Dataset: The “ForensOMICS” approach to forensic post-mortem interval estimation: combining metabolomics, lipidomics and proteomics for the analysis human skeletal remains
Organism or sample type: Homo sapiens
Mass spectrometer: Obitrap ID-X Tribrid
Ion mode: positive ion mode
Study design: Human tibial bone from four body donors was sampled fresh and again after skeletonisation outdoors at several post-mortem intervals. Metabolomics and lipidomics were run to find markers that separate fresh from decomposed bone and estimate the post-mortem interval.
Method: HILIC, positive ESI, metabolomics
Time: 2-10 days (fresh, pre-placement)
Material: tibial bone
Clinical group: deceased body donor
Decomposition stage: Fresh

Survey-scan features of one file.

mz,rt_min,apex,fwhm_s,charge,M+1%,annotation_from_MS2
419.3727,1.69,1.3e6,5,1,22,
566.4976,1.69,1.3e6,3,1,32,
466.4094,1.69,1.2e6,6,1,26,
786.6284,1.69,1.2e6,3,1,41,
433.3882,1.69,1.1e6,3,1,30,
756.6179,1.69,1.1e6,3,1,48,
499.3963,1.69,1.0e6,2,1,33,
361.3307,1.69,9.9e5,5,1,22,
714.5710,1.69,9.6e5,5,1,44,
674.4607,1.69,9.5e5,2,1,37,
513.4115,1.69,9.5e5,5,1,26,
485.3806,1.69,9.4e5,5,1,29,
712.5918,1.69,9.0e5,3,1,48,
420.4044,1.69,9.0e5,5,1,26,
800.6440,1.69,8.3e5,3,1,52,
896.7671,1.69,8.2e5,5,1,65,
668.5659,1.69,7.9e5,4,1,37,
898.7820,1.69,7.8e5,6,1,54,C57H100O6 [M+NH4]+
872.7669,1.69,7.8e5,6,1,51,
830.6547,1.69,7.7e5,2,1,52,
770.5971,1.69,7.2e5,3,1,45,
403.3778,1.69,7.1e5,3,1,26,
441.3546,1.69,7.0e5,2,-,-,
858.6487,1.69,6.5e5,3,1,50,
814.6228,1.69,6.5e5,3,1,48,
543.4220,1.69,6.1e5,2,-,-,
405.3570,1.69,6.0e5,5,1,22,
693.4533,1.69,5.9e5,5,1,43,
719.4690,1.69,5.6e5,5,-,-,
874.7813,1.69,5.6e5,6,1,70,
529.4062,1.69,5.6e5,6,-,-,
946.7014,1.69,5.4e5,5,1,42,
844.6697,1.69,5.2e5,3,1,49,
455.3701,1.69,5.1e5,2,-,-,
492.3230,1.69,5.1e5,3,1,35,
587.4468,1.69,5.1e5,3,1,33,
447.4039,1.69,5.0e5,5,-,-,
742.5658,1.69,5.0e5,2,-,-,
902.6747,1.69,4.9e5,5,1,50,
830.6176,1.69,4.8e5,5,1,30,
698.5404,1.69,4.6e5,3,1,33,
726.5714,1.69,4.5e5,3,1,39,
786.5910,1.69,4.4e5,5,1,46,
888.6967,1.69,4.4e5,2,1,49,
870.7515,1.69,4.3e5,5,1,50,
401.2655,1.69,4.3e5,2,-,-,
814.6605,1.69,4.3e5,3,1,39,
475.2964,1.69,4.2e5,2,-,-,
874.6432,1.69,4.2e5,6,-,-,
688.4975,1.70,1.6e6,5,1,39,
714.5133,1.70,1.1e6,5,1,51,
544.4204,1.70,6.6e5,5,1,41,
338.3409,1.72,3.9e6,4,1,23,FA 22:1 amide; C22H43NO [M+H]+
228.1952,1.72,9.4e5,4,-,-,
226.1795,1.72,6.0e5,5,-,-,
526.3936,1.72,4.3e5,8,-,-,
485.2889,1.73,9.9e6,5,1,31,C29H41O6+
502.3155,1.73,8.5e6,5,1,34,C29H44NO6+
543.3416,1.73,6.3e6,4,1,34,
552.4821,1.73,3.3e6,7,1,37,
480.4251,1.73,2.5e6,7,1,28,
267.1712,1.73,2.4e6,5,1,12,
530.3464,1.73,1.9e6,6,1,34,
436.3990,1.73,1.8e6,6,1,23,
651.4716,1.73,1.3e6,6,1,50,
510.4353,1.73,8.4e5,6,-,-,
509.4594,1.73,7.7e5,6,1,19,
392.3734,1.73,7.7e5,6,-,-,
354.2845,1.73,6.9e5,4,-,-,
422.3836,1.73,6.9e5,6,1,23,
211.1088,1.73,6.1e5,5,-,-,
674.4826,1.73,5.8e5,4,-,-,
669.4823,1.73,5.5e5,6,1,46,
686.4817,1.73,5.2e5,5,1,35,
660.4668,1.73,5.0e5,4,1,43,
347.3151,1.73,4.3e5,6,-,-,
596.5082,1.73,4.4e6,7,1,36,
524.4509,1.73,3.1e6,7,1,29,
408.3679,1.73,7.1e5,5,1,20,
570.4196,1.73,6.0e5,7,2,67,
317.2082,1.73,5.5e5,4,-,-,
554.4612,1.73,5.4e5,6,1,33,
548.4067,1.73,4.3e5,6,2,71,
399.3078,1.73,4.2e5,4,-,-,
640.5343,1.75,5.7e6,6,1,37,
568.4769,1.75,3.7e6,5,1,34,
350.3259,1.75,1.1e6,6,1,19,
496.4200,1.75,9.6e5,5,1,24,
452.3939,1.75,8.0e5,6,-,-,
443.3339,1.75,5.5e5,4,-,-,
636.4586,1.75,5.1e5,6,2,84,
370.2951,1.75,4.5e5,6,-,-,
645.4904,1.75,4.2e5,7,1,44,
394.3523,1.76,2.2e6,5,1,28,
333.2991,1.76,1.4e6,5,1,21,
377.3259,1.76,1.3e6,5,1,20,
319.2835,1.76,9.2e5,5,1,24,
363.3100,1.76,8.8e5,4,1,18,
305.2678,1.76,7.3e5,4,1,18,
614.4459,1.76,6.1e5,8,2,60,
592.4326,1.76,4.7e5,7,2,78,
600.4302,1.76,4.3e5,6,2,56,
622.4426,1.76,4.2e5,7,2,60,
584.3569,1.76,4.2e5,4,1,39,
438.3782,1.77,3.5e6,5,1,25,
328.3201,1.77,4.3e5,5,1,24,
772.6126,1.78,1.1e7,6,1,41,
728.5867,1.78,8.9e6,6,1,47,
684.5604,1.78,7.3e6,5,1,40,
700.5553,1.78,5.7e6,6,-,-,
656.5293,1.78,5.7e6,6,1,38,
612.5029,1.78,4.8e6,5,1,33,
482.4043,1.78,4.3e6,5,1,24,
526.4301,1.78,3.5e6,6,1,32,
468.3886,1.78,2.8e6,5,1,24,
424.3628,1.78,2.2e6,5,1,25,
288.2161,1.78,1.7e6,6,1,18,C15H30NO4+
380.3369,1.78,1.3e6,4,1,21,
291.2521,1.78,1.2e6,3,1,18,
540.4460,1.78,9.2e5,4,1,36,
672.4092,1.78,7.5e5,6,1,43,
628.3827,1.78,7.0e5,4,1,33,
249.2053,1.78,6.9e5,6,1,23,
336.3101,1.78,6.9e5,4,-,-,
584.4719,1.78,6.8e5,6,1,42,
546.3987,1.78,6.5e5,6,-,-,
746.5882,1.78,6.3e5,6,-,-,
502.3733,1.78,5.7e5,3,1,22,
151.0960,1.78,5.5e5,6,-,-,
908.5496,1.78,5.0e5,6,-,-,
644.4568,1.78,4.9e5,3,-,-,
584.4355,1.78,4.4e5,3,-,-,
540.4094,1.78,4.4e5,5,-,-,
702.5623,1.78,4.2e5,6,-,-,
864.5233,1.78,4.2e5,4,1,73,
458.3474,1.78,4.2e5,5,-,-,
300.2889,1.80,4.9e5,5,-,-,Palmitoylethanolamide; C18H37NO2 [M+H]+
126.0545,1.81,6.7e5,32,-,-,C6H8NO2+
173.4623,1.81,5.9e5,3,-,-,
860.6645,1.83,1.5e7,5,1,49,
904.6907,1.83,1.4e7,7,1,53,
816.6386,1.83,1.2e7,6,1,48,
948.7169,1.83,1.0e7,6,1,56,
832.6335,1.83,8.8e6,5,1,42,
788.6075,1.83,8.4e6,4,1,44,
483.3757,1.83,7.8e6,7,2,55,
876.6592,1.83,7.4e6,7,1,48,
744.5816,1.83,7.3e6,6,1,43,
395.3627,1.83,3.0e6,4,1,28,
570.4560,1.83,2.9e6,6,1,26,
614.4822,1.83,2.7e6,4,1,30,
295.2260,1.83,2.6e6,10,1,24,C18H31O3+
701.5586,1.83,2.1e6,6,-,-,
512.4145,1.83,2.1e6,6,-,-,
556.4404,1.83,1.9e6,5,1,31,
658.5085,1.83,1.7e6,5,1,40,
600.4666,1.83,1.7e6,3,1,32,
760.4611,1.83,1.4e6,3,1,34,
848.5131,1.83,1.3e6,5,1,43,
804.4872,1.83,1.3e6,4,1,66,
330.2630,1.83,1.3e6,5,1,19,C18H36NO4+
335.2187,1.83,1.2e6,5,1,21,
702.5345,1.83,1.0e6,6,1,38,
716.4352,1.83,9.8e5,5,1,39,
688.5190,1.83,6.5e5,7,-,-,
453.4156,1.83,6.3e5,3,1,30,
628.4982,1.83,6.0e5,5,1,33,
590.4247,1.83,5.8e5,3,1,50,
996.6023,1.83,5.3e5,4,1,63,
634.4510,1.83,5.3e5,4,1,43,
952.5758,1.83,5.3e5,6,1,60,
672.5241,1.83,5.2e5,3,1,41,
358.2404,1.83,5.1e5,7,-,-,
678.4769,1.83,5.1e5,3,1,46,
342.2634,1.83,5.1e5,5,1,30,C19H36NO4+
722.5033,1.83,5.0e5,7,-,-,
275.1998,1.83,5.0e5,13,1,19,C18H27O2+
277.2154,1.84,1.9e6,9,1,21,C18H29O2+
644.4932,1.84,9.8e5,5,-,-,
892.5393,1.84,9.5e5,8,-,-,
228.1951,1.86,7.4e5,5,1,14,
474.8624,1.86,7.1e5,6,-,-,
505.3888,1.87,1.9e7,8,2,56,
681.4927,1.87,1.2e7,5,2,81,
703.5059,1.87,1.0e7,5,2,72,
992.7431,1.87,8.7e6,8,1,52,
623.9528,1.87,5.1e6,5,-,-,
469.3600,1.87,3.9e6,8,2,56,
878.6654,1.87,1.0e6,7,-,-,
746.5606,1.87,7.8e5,7,-,-,
612.3729,1.87,7.5e5,6,1,31,
496.8755,1.87,7.3e5,9,2,69,
568.3466,1.87,6.7e5,5,-,-,
920.6855,1.88,5.4e6,8,1,50,
344.2250,1.88,1.5e6,6,1,15,
460.8472,1.88,4.2e5,6,-,-,
173.4608,1.89,2.4e6,3,-,-,
330.2088,1.89,1.4e6,5,1,18,
668.4805,1.89,1.3e6,6,2,41,
527.4015,1.90,2.5e7,5,2,64,
645.4642,1.90,6.1e6,5,2,65,
667.4774,1.90,5.6e6,5,2,72,
518.8888,1.90,8.9e5,4,-,-,
540.9002,1.90,8.5e5,4,2,46,
470.3632,1.90,7.0e5,7,-,-,
482.8601,1.90,6.0e5,6,-,-,
595.3703,1.90,5.6e5,4,2,75,
190.1254,1.90,5.4e5,5,-,-,
291.1947,1.90,4.9e5,13,-,-,C18H27O3+
573.3569,1.90,4.3e5,7,2,57,
491.3732,1.91,1.0e7,6,2,66,
424.3629,1.91,4.8e5,5,-,-,
549.4145,1.92,3.7e7,4,2,64,
513.3859,1.92,2.0e7,3,2,53,
725.5192,1.92,8.1e6,5,2,67,
747.5322,1.92,7.4e6,5,2,75,
964.7120,1.92,6.2e6,5,1,56,
769.5449,1.92,5.9e6,4,2,91,
711.5035,1.92,5.4e6,3,2,74,
689.4903,1.92,5.2e6,4,2,82,
791.5580,1.92,4.4e6,3,2,84,
533.7168,1.92,1.9e6,3,3,85,
700.4252,1.92,1.3e6,5,1,41,
656.3992,1.92,1.1e6,6,1,41,
936.5655,1.92,1.0e6,5,1,65,
309.2052,1.92,6.6e5,18,-,-,C18H29O4+
617.3832,1.92,5.5e5,3,2,87,
504.8733,1.92,5.4e5,4,-,-,
893.5430,1.92,5.1e5,8,-,-,
301.2154,1.92,4.7e5,6,-,-,
790.5864,1.92,4.5e5,5,-,-,
316.1933,1.92,4.4e5,6,-,-,
593.4406,1.93,6.1e7,4,2,68,
571.4275,1.93,5.8e7,3,2,63,
535.3991,1.93,2.8e7,3,2,55,
733.5166,1.93,3.9e6,3,2,89,
813.5713,1.93,3.6e6,3,2,64,
755.5294,1.93,3.4e6,3,2,76,
548.3921,1.93,2.3e6,3,3,85,
777.5424,1.93,2.0e6,4,2,74,
563.0671,1.93,1.8e6,4,3,71,
835.5840,1.93,1.8e6,4,2,87,
521.3260,1.93,1.5e6,4,2,55,
744.4513,1.93,1.3e6,5,1,40,
857.5972,1.93,1.1e6,4,2,80,
524.3733,1.93,1.0e6,2,3,55,
499.3133,1.93,8.6e5,3,2,71,
980.5913,1.93,7.9e5,4,1,64,
639.8981,1.93,4.8e5,5,-,-,
577.7427,1.94,1.4e6,5,3,68,
562.9142,1.94,8.9e5,4,-,-,
584.9273,1.94,7.7e5,4,2,38,
539.0482,1.94,6.9e5,6,3,125,
557.4117,1.95,2.2e7,5,2,61,
606.9403,1.95,6.2e5,3,-,-,
615.4534,1.96,4.9e7,5,2,65,
788.4770,1.96,1.0e6,6,1,49,
311.2208,1.96,1.0e6,12,-,-,C18H31O4+
592.4180,1.96,8.8e5,6,3,94,
879.6092,1.96,6.6e5,4,-,-,
821.5679,1.96,5.4e5,5,1,52,
548.8988,1.96,5.1e5,5,-,-,
902.1242,1.96,4.9e5,4,2,60,
637.4665,1.97,5.9e7,4,2,71,
579.4247,1.97,2.9e7,4,2,64,
543.3386,1.97,1.4e6,5,2,53,
799.5551,1.97,8.6e5,6,2,82,
607.0933,1.97,7.6e5,3,3,107,
313.2365,1.97,7.3e5,7,-,-,C18H33O4+
568.7333,1.97,7.3e5,3,-,-,
628.9537,1.97,7.0e5,6,-,-,
621.7686,1.97,5.1e5,4,3,89,
592.9259,1.97,4.2e5,2,-,-,
521.3833,1.98,5.4e5,5,-,-,
601.4378,1.99,3.4e7,3,2,64,
565.3517,1.99,1.3e6,4,2,95,
587.3646,1.99,1.1e6,4,-,-,
681.4925,2.00,7.9e7,4,2,68,
659.4796,2.00,7.8e7,3,2,72,
623.4507,2.00,4.4e7,3,2,70,
173.4593,2.00,2.1e6,3,-,-,
832.5032,2.00,1.6e6,3,1,82,
587.8665,2.00,1.4e6,3,-,-,
279.2310,2.00,1.3e6,10,-,-,C18H31O2+
672.9797,2.00,1.3e6,3,-,-,
251.1845,2.00,1.3e6,5,-,-,
876.5287,2.00,1.2e6,4,1,66,
650.9666,2.00,1.1e6,3,-,-,
326.3772,2.00,9.7e5,4,-,-,
568.3986,2.00,8.7e5,3,-,-,
297.2416,2.00,8.1e5,3,-,-,
543.3962,2.00,8.1e5,3,2,72,
822.0694,2.00,7.6e5,4,-,-,
565.4092,2.00,6.9e5,3,2,99,
553.7236,2.00,6.5e5,6,3,99,
866.0933,2.00,5.2e5,3,-,-,
614.9371,2.00,4.6e5,4,-,-,
388.2540,2.00,4.2e5,3,-,-,
645.4640,2.01,3.4e7,4,2,66,
587.4223,2.01,9.7e5,4,2,46,
609.3777,2.01,9.1e5,4,2,109,
694.9929,2.02,5.0e5,4,-,-,
636.9513,2.03,5.4e5,4,-,-,
725.5189,2.03,6.1e7,3,2,81,
703.5057,2.03,5.9e7,4,2,82,
667.4773,2.03,4.4e7,3,2,68,
491.3080,2.03,1.7e6,4,2,53,
173.4626,2.03,1.5e6,6,-,-,
469.2947,2.03,1.1e6,4,2,69,
631.3907,2.03,8.8e5,3,2,96,
609.4350,2.03,7.9e5,4,2,91,
920.5553,2.04,8.4e5,4,1,44,
964.5812,2.04,6.7e5,3,1,56,
717.0046,2.04,6.2e5,3,2,68,
658.9656,2.04,5.8e5,3,-,-,
695.4940,2.04,4.8e5,3,-,-,
747.5322,2.05,4.5e7,5,2,86,
689.4903,2.05,2.9e7,5,2,75,
631.4484,2.05,7.2e5,3,2,79,
653.4041,2.05,6.7e5,3,2,73,
256.1900,2.05,5.9e5,3,-,-,C14H26NO3+
739.0196,2.05,5.6e5,3,-,-,
712.0053,2.06,2.2e7,5,-,-,
519.0414,2.06,3.1e6,4,3,88,
713.5094,2.06,8.2e5,5,-,-,
513.3209,2.07,1.2e6,5,2,75,
675.4177,2.07,4.2e5,4,2,110,
528.0414,2.08,5.8e5,4,3,91,
769.5449,2.09,4.3e7,5,2,88,
733.5167,2.09,3.6e7,4,2,80,
711.5035,2.09,2.9e7,5,1,33,
533.7168,2.09,1.3e7,4,3,91,
713.0082,2.09,3.2e6,5,-,-,
226.1796,2.09,9.9e5,3,1,15,
653.4618,2.09,6.2e5,5,2,79,
288.2163,2.09,4.9e5,3,-,-,C15H30NO4+
791.5581,2.10,4.5e7,3,2,87,
813.5712,2.10,3.3e7,3,2,82,
755.5296,2.10,3.0e7,3,2,82,
557.3469,2.10,1.8e6,3,2,58,
509.6977,2.10,1.7e6,3,3,72,
535.3342,2.10,1.6e6,3,2,61,
697.4886,2.10,8.5e5,3,2,75,
675.4747,2.10,7.3e5,5,2,89,
242.1745,2.10,5.8e5,3,-,-,C13H24NO3+
697.4313,2.10,5.1e5,3,2,68,
777.5426,2.11,2.4e7,3,2,81,
835.5842,2.11,2.1e7,3,2,88,
548.3922,2.11,1.9e7,3,3,88,
579.3599,2.11,1.3e6,4,2,83,
290.1745,2.11,7.4e5,3,-,-,C17H24NO3+
719.5015,2.11,4.9e5,4,2,88,
684.4152,2.11,4.9e5,3,-,-,
563.0673,2.12,2.1e7,4,3,87,
799.5554,2.12,1.1e7,5,2,81,
524.3731,2.12,7.5e6,4,3,80,
542.7163,2.12,7.7e5,3,3,55,
557.3909,2.12,7.0e5,3,3,107,
572.0670,2.12,5.7e5,5,3,136,
518.6977,2.12,4.2e5,3,-,-,
539.0483,2.13,1.1e7,4,3,81,
601.3727,2.13,1.2e6,3,2,45,
533.3736,2.13,5.3e5,3,-,-,
741.5144,2.13,5.1e5,4,2,72,
577.7425,2.15,1.4e7,4,3,101,
553.7237,2.15,9.3e6,4,3,98,
331.2472,2.15,1.5e6,5,1,19,C18H35O5+
293.2104,2.15,1.2e6,8,-,-,C18H29O3+
351.2143,2.15,8.4e5,14,1,21,
548.0481,2.15,5.2e5,2,-,-,
592.4181,2.16,1.5e7,4,3,95,
857.5970,2.16,1.3e7,5,2,84,
879.6105,2.16,1.3e7,4,2,89,
821.5688,2.16,1.1e7,4,2,83,
843.5817,2.16,8.5e6,5,2,89,
568.3991,2.16,7.3e6,5,3,111,
607.7625,2.16,5.1e6,5,-,-,
319.2259,2.16,1.2e6,4,1,23,C20H31O3+
313.2366,2.16,1.1e6,6,1,21,
377.2299,2.16,1.1e6,5,1,20,
372.2743,2.16,9.8e5,4,1,25,C20H38NO5+
623.3859,2.16,9.3e5,4,2,55,
309.2052,2.16,8.6e5,4,1,15,
301.2154,2.16,8.5e5,3,-,-,
645.3992,2.16,7.9e5,4,2,62,
277.2155,2.16,7.7e5,4,-,-,
337.2365,2.16,6.9e5,2,-,-,
667.4129,2.16,4.6e5,4,-,-,
607.0937,2.17,9.0e6,5,3,104,
295.2260,2.17,1.7e6,5,1,26,
214.1432,2.17,8.8e5,4,-,-,C11H20NO3+
608.4307,2.17,7.2e5,5,-,-,
335.2208,2.17,5.9e5,6,1,34,C20H31O4+
155.1062,2.17,5.8e5,5,-,-,C9H15O2+
173.1167,2.17,4.4e5,5,-,-,
901.6236,2.19,7.5e6,5,2,95,
353.2295,2.19,4.0e6,5,1,17,
348.2740,2.19,2.9e6,5,1,20,
608.0969,2.19,2.1e6,5,-,-,
274.1642,2.19,7.0e5,3,-,-,C13H24NO5+
